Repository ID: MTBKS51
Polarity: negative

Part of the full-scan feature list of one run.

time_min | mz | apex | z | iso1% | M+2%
17.27 | 201.858 | 3.2e1 | - | - | -
17.27 | 195.814 | 1.5e1 | - | - | -
17.27 | 1180.862 | 7.1e0 | - | - | -
17.28 | 691.525 | 3.0e1 | 1 | 47 | -
17.28 | 216.847 | 1.8e1 | - | - | -
17.28 | 685.488 | 1.6e1 | - | - | -
17.28 | 917.714 | 1.4e1 | - | - | -
17.28 | 132.868 | 1.2e1 | - | - | -
17.28 | 176.842 | 6.5e0 | - | - | -
17.29 | 749.545 | 5.1e0 | - | - | -
17.29 | 760.621 | 2.0e1 | - | - | -
17.30 | 790.222 | 6.3e0 | - | - | -
17.32 | 114.934 | 1.6e1 | - | - | -
17.32 | 573.448 | 1.4e1 | - | - | -
17.32 | 714.168 | 9.1e0 | - | - | -
17.33 | 263.163 | 2.3e1 | - | - | -
17.33 | 761.613 | 1.4e1 | - | - | -
17.33 | 523.352 | 1.0e1 | - | - | -
17.34 | 807.632 | 3.7e1 | - | - | -
17.34 | 709.561 | 1.7e1 | - | - | -
17.34 | 801.579 | 1.3e1 | - | - | -
17.34 | 236.819 | 3.6e1 | - | - | -
17.34 | 682.534 | 1.5e1 | - | - | -
17.34 | 885.657 | 6.1e0 | - | - | -
17.35 | 118.901 | 3.9e1 | - | - | -
17.35 | 406.274 | 3.5e1 | - | - | -
17.35 | 485.277 | 3.1e1 | - | - | -
17.36 | 220.824 | 2.0e1 | - | - | -
17.36 | 150.891 | 1.8e1 | - | - | -
17.36 | 927.229 | 1.0e1 | - | - | -
17.36 | 686.465 | 9.1e0 | - | - | -
17.36 | 846.605 | 8.1e0 | - | - | -
17.38 | 799.535 | 1.8e1 | - | - | -
17.38 | 114.937 | 1.4e1 | - | - | -
17.38 | 197.862 | 9.1e0 | - | - | -
17.38 | 889.671 | 8.6e0 | - | - | -
17.39 | 407.271 | 2.0e1 | - | - | -
17.39 | 671.510 | 1.5e1 | - | - | -
17.39 | 137.895 | 1.5e1 | - | - | -
17.39 | 118.932 | 1.0e1 | - | - | -
17.39 | 1338.056 | 7.1e0 | - | - | -
17.39 | 713.184 | 2.8e1 | - | - | -
17.39 | 808.631 | 1.6e1 | - | - | -
17.39 | 132.992 | 1.1e1 | - | - | -
17.39 | 723.554 | 1.1e1 | - | - | -
17.40 | 681.522 | 3.8e1 | - | - | -
17.40 | 920.650 | 1.3e1 | - | - | -
17.40 | 523.343 | 9.7e0 | - | - | -
17.40 | 691.420 | 9.1e0 | - | - | -
17.40 | 433.352 | 7.1e0 | - | - | -
17.40 | 1119.836 | 7.1e0 | - | - | -
17.40 | 249.153 | 5.1e0 | - | - | -
17.41 | 926.230 | 1.5e1 | - | - | -
17.42 | 807.622 | 3.2e1 | - | - | -
17.42 | 120.896 | 9.5e0 | - | - | -
17.43 | 505.339 | 1.8e1 | - | - | -
17.43 | 486.295 | 1.4e1 | - | - | -
17.44 | 466.345 | 3.1e1 | - | - | -
17.44 | 182.986 | 2.1e1 | - | - | -
17.45 | 683.499 | 3.3e1 | - | - | -
17.45 | 737.617 | 1.0e1 | - | - | -
17.46 | 759.606 | 3.6e1 | - | - | -
17.46 | 692.534 | 1.6e1 | - | - | -
17.46 | 145.927 | 8.1e0 | - | - | -
17.46 | 705.457 | 7.4e0 | - | - | -
17.47 | 925.220 | 2.8e1 | - | - | -
17.47 | 917.662 | 2.5e1 | - | - | -
17.48 | 962.619 | 1.4e1 | - | - | -
17.48 | 902.690 | 6.1e0 | - | - | -
17.48 | 921.723 | 6.1e0 | - | - | -
17.49 | 667.525 | 3.9e1 | 1 | 54 | -
17.49 | 691.538 | 3.1e1 | - | - | -
17.49 | 120.899 | 1.7e1 | - | - | -
17.49 | 886.685 | 1.6e1 | - | - | -
17.49 | 670.527 | 1.3e1 | - | - | -
17.49 | 627.419 | 1.1e1 | - | - | -
17.50 | 118.902 | 2.6e1 | - | - | -
17.50 | 783.436 | 6.1e0 | - | - | -
17.50 | 537.394 | 5.1e0 | - | - | -
17.50 | 437.346 | 1.8e1 | - | - | -
17.50 | 216.859 | 1.1e1 | - | - | -
17.51 | 201.860 | 3.0e1 | - | - | -
17.51 | 220.828 | 1.6e1 | - | - | -
17.51 | 684.492 | 1.4e1 | - | - | -
17.52 | 479.329 | 1.6e1 | - | - | -
17.52 | 162.844 | 1.3e1 | - | - | -
17.52 | 197.857 | 1.0e1 | - | - | -
17.53 | 263.168 | 2.3e1 | - | - | -
17.53 | 184.862 | 2.0e1 | - | - | -
17.53 | 137.894 | 1.5e1 | - | - | -
17.54 | 681.512 | 2.1e1 | - | - | -
17.54 | 713.511 | 2.0e1 | - | - | -
17.54 | 132.904 | 1.7e1 | - | - | -
17.55 | 795.596 | 2.2e1 | - | - | -
17.55 | 926.225 | 2.0e1 | - | - | -
17.56 | 887.659 | 1.8e1 | - | - | -
17.56 | 118.930 | 1.1e1 | - | - | -
17.56 | 1001.257 | 1.0e1 | - | - | -
17.56 | 132.998 | 9.1e0 | - | - | -
17.56 | 769.530 | 8.1e0 | - | - | -
